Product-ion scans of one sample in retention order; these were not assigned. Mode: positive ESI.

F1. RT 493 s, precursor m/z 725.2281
643.5306 100
621.0316 78
427.0118 58
603.0252 46
621.0560 38
725.2287 27
195.0374 17
664.9681 9
59.0628 9
642.5615 9

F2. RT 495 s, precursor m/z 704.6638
704.6660 100
59.0626 11
184.0727 11
628.6132 4
702.4019 2
185.0798 1
399.3264 1
264.2669 1
359.3031 1
594.5459 1

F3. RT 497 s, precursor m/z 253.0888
195.0365 100
116.9684 70
59.0632 42
253.0896 10
134.9783 6

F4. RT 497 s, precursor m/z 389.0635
195.0361 100
116.9682 28
371.0532 22
389.0684 7
134.9786 4

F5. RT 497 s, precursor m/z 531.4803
337.1579 100
149.0589 83
473.1226 79
195.0303 70
195.0465 63
471.3423 59
116.9686 29
237.0876 28
149.0717 22
475.4262 20

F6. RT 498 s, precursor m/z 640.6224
640.6155 100
605.5390 45
622.6103 40
604.5972 6
300.2880 4
341.2982 4
282.2787 4
339.2856 4
371.0538 3
264.2693 3

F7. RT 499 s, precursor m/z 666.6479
666.6418 100
648.6232 22
631.5590 13
369.3401 8
59.0625 8
337.2729 5
630.6202 2
264.2706 2
590.5779 2
339.2864 2

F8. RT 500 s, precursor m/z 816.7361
184.0739 100
185.0765 33
798.6902 15
814.0829 9
125.0006 5

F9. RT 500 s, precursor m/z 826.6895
815.6964 100
778.5984 34
184.0735 32
654.6141 14
816.6987 13

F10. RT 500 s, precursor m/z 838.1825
778.6017 100
779.6079 82
654.6123 68
655.6153 41
838.1805 14

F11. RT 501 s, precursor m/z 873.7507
815.6957 100
184.0739 18
873.7425 17

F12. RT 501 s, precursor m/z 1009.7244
815.6950 100
1009.7208 25
184.0734 13

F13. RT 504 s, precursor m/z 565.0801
371.0545 100
195.0359 26
329.0064 13
565.0838 9
310.9953 6

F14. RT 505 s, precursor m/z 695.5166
580.5347 100
695.5172 80
635.4897 24
323.2263 12
295.1944 6

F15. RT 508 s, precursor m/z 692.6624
692.6623 100
674.6367 13
280.2654 11
59.0626 8
675.5810 8
616.5970 7
619.5341 7
619.5098 6
675.5067 5
619.5520 5

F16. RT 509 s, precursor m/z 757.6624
697.5159 100
757.6578 55
637.4910 24
696.5216 14
184.0746 6
636.4865 5
59.0635 5
635.4866 5
695.4946 5

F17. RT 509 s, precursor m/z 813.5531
619.5239 100
217.0177 65
184.0731 62
795.6832 45
813.5535 21
633.6343 16
264.2678 6
615.6241 4

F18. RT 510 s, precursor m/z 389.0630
195.0361 100
116.9684 30
371.0533 18
389.0616 7
134.9782 5

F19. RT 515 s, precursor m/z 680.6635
680.6611 100
663.4505 44
59.0629 14
607.3867 14
551.3246 11
495.2621 9
383.3101 6
575.5046 4
407.3146 4
381.3003 3

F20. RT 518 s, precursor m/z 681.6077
681.6118 100
59.0630 27
664.4561 21
608.3876 6
552.3279 4
496.2735 2
495.2608 1
607.3920 1

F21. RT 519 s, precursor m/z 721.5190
661.5089 100
321.2097 53
59.0631 22
580.5396 21
323.2185 14
377.2389 13
622.6119 12
604.5997 8
451.2333 6
339.2128 5

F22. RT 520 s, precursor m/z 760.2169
760.2139 100
184.0730 13
505.1030 8
281.0505 7
283.0465 5
429.0886 3
282.0546 3
431.0902 3
343.0146 3
357.0695 3

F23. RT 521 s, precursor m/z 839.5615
645.5405 100
839.5645 60
217.0170 44
780.6150 10
780.5886 8
184.0734 8
656.6205 8
792.5413 7
822.6711 5
761.4875 5

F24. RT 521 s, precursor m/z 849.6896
849.6911 100
655.6183 13
576.5089 5
789.4752 3
578.5238 3
789.4307 2
550.5084 2
238.9979 2
184.0763 2
549.4732 2

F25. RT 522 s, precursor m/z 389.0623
195.0362 100
116.9685 30
371.0544 21
389.0646 6
134.9783 4

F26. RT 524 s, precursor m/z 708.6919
708.6940 100
59.0637 13
691.4996 6
649.5305 4
551.3334 3
691.4709 3
691.5158 3
650.6280 2
309.2171 2
690.6180 2

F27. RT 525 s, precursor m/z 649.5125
649.5115 100
631.6138 88
264.2693 30
262.2530 18
263.2543 14
613.6000 11
397.3229 7
282.2762 6
250.2530 5
252.2716 4

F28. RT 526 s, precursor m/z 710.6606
710.6588 100
100.1131 17
579.5304 13
650.5099 12
693.5422 5
310.2099 4
437.3208 4
327.2748 3
59.0638 3
323.2215 3

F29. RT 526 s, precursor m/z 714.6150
714.6132 100
679.5894 70
697.5923 60
341.3053 46
413.3239 39
607.5579 12
395.3077 12
369.3481 11
129.0557 7
367.3346 6

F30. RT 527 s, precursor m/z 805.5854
430.2439 100
184.0746 92
195.0361 90
805.5874 90
359.3160 56
429.2384 52
360.3168 50
429.2542 49
719.6095 41
745.5115 33

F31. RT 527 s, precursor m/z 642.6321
607.5627 100
642.6276 75
341.3048 55

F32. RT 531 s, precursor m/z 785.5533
725.5483 100
184.0731 29
665.5291 27
724.5414 11
726.5171 11
663.5229 6
664.5311 6
723.5372 5
324.2246 5
768.5511 4

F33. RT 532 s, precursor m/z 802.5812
427.2507 100
359.3162 72
341.3059 56
184.0736 31
802.5833 28
483.3844 17
267.2680 11
785.5714 10

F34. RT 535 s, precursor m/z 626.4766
608.5663 100
342.3078 11
341.3039 10

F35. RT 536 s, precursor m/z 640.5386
622.6367 100
605.5474 46
607.5591 15
623.5823 10
341.3038 9
640.5322 9
339.2890 9
267.2821 8
284.2971 5
631.5698 5

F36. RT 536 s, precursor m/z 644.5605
609.5669 100
342.3080 30
343.3112 22
341.3045 18
608.5665 16
607.5645 11
611.1870 9
627.5790 5

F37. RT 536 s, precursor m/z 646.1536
610.5711 100
611.5757 40
343.3088 14
609.5701 11
342.3073 10
344.3140 7
608.5660 6

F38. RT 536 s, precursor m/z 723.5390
723.5396 100
663.5157 45
323.2242 28
706.4991 5
341.2337 5
379.2544 4
397.2583 2

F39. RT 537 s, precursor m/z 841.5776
647.5493 100
841.5789 73
217.0173 54

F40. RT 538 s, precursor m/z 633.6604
264.2691 100
265.2725 79
615.6237 41
282.2789 16
283.2828 12
252.2691 10
603.6251 10
253.2724 6

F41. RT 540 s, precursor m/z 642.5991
607.5597 100
341.3036 46
609.3660 16
609.1749 16
609.5536 11
608.6001 11
608.9639 9
267.2684 7
605.6218 7
642.5974 7

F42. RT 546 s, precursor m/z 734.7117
734.7075 100
635.6599 43
435.3450 37
437.3647 36
717.5958 31
439.3781 23
601.5168 23
361.3135 17
184.0739 16
547.4719 14

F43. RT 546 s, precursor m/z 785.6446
785.6393 100
184.0741 35
725.5334 9
185.0766 3
726.5300 3
440.3835 3
663.5076 2
768.6038 2
652.6530 2
648.5306 2

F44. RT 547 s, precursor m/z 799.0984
411.0464 100
217.0180 59
605.0735 35
799.1033 20
587.0591 5

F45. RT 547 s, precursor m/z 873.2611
873.2659 100
195.0381 10
59.0631 6
576.5083 5
575.5181 4
184.0743 3
573.4939 3
599.4963 3
600.5119 2
856.7274 2

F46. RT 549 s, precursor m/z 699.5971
699.6057 100
601.5146 64
579.5291 60
643.4652 10
370.3543 9
429.3052 5
369.3655 4
59.0624 4
323.2272 3
369.3524 3

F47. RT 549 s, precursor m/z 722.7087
722.7105 100
59.0632 13
646.6461 4
607.5673 3
369.3493 2
425.3625 2
623.6494 1
423.3421 1
704.6867 1
463.3772 1

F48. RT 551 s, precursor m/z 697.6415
582.5508 100
59.0628 52
680.5879 30
369.3493 29
580.5563 27
662.6130 26
370.3620 24
339.2878 21
679.7036 15
582.5293 15

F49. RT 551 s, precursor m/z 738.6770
680.5613 100
703.5727 43
721.5825 19
100.1126 17
433.2760 14
580.5262 14
678.4995 12
685.5789 10
679.5530 9
59.0633 8

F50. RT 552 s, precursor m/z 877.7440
578.5184 100
577.5139 74
604.5385 64
603.5273 20
817.5308 20
59.0629 16
253.0899 13
842.7310 12
184.0731 10
860.6962 9

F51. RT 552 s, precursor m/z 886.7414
886.7391 100
589.4783 39
869.7178 24
599.5008 16
587.4644 10
601.5190 9
613.4768 8
575.4993 8
591.4954 5
573.4899 2

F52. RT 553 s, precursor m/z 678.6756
660.6605 100
678.6710 65
278.2837 18
580.5411 17
362.3564 12
642.6445 11
643.6257 9
292.3013 7
361.3560 5

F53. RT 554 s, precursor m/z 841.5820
647.5569 100
217.0157 55
783.6100 7
678.6359 7
824.7424 6
783.5650 5
680.6234 5
184.0741 4

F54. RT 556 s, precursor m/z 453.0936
259.0646 100
217.0187 30
453.0891 22
392.9756 6
436.3560 5

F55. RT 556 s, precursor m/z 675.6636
640.6231 100
360.3503 38
642.2839 12
675.6573 7
642.4809 7
642.6690 6
658.6359 6
642.0673 6
641.6907 5

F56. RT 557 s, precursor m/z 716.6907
716.6877 100
59.0629 42

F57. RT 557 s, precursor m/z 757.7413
757.7381 100
100.1130 44
697.5855 23
675.5817 18
337.2418 7
338.2415 6
83.0871 3

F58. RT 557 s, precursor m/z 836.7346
537.4463 100
563.4639 89
591.4957 88
523.4660 78
549.4866 66
819.7065 46
577.5139 33
819.6661 31
491.4072 29
515.4093 24

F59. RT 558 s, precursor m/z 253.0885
195.0368 100
116.9685 75
59.0635 44
253.0914 10
134.9787 7

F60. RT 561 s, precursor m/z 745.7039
745.7021 100
88.0770 39
687.5807 2
679.6362 2
685.6152 2
184.0723 2

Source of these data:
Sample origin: Homo sapiens
Material: fasted plasma
Method: positive mode QTOF
Clinical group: healthy control
Title: Metabolomics Workbench ST000664 - GNPS - Nutritional Psychiatric Illness Studies
MassIVE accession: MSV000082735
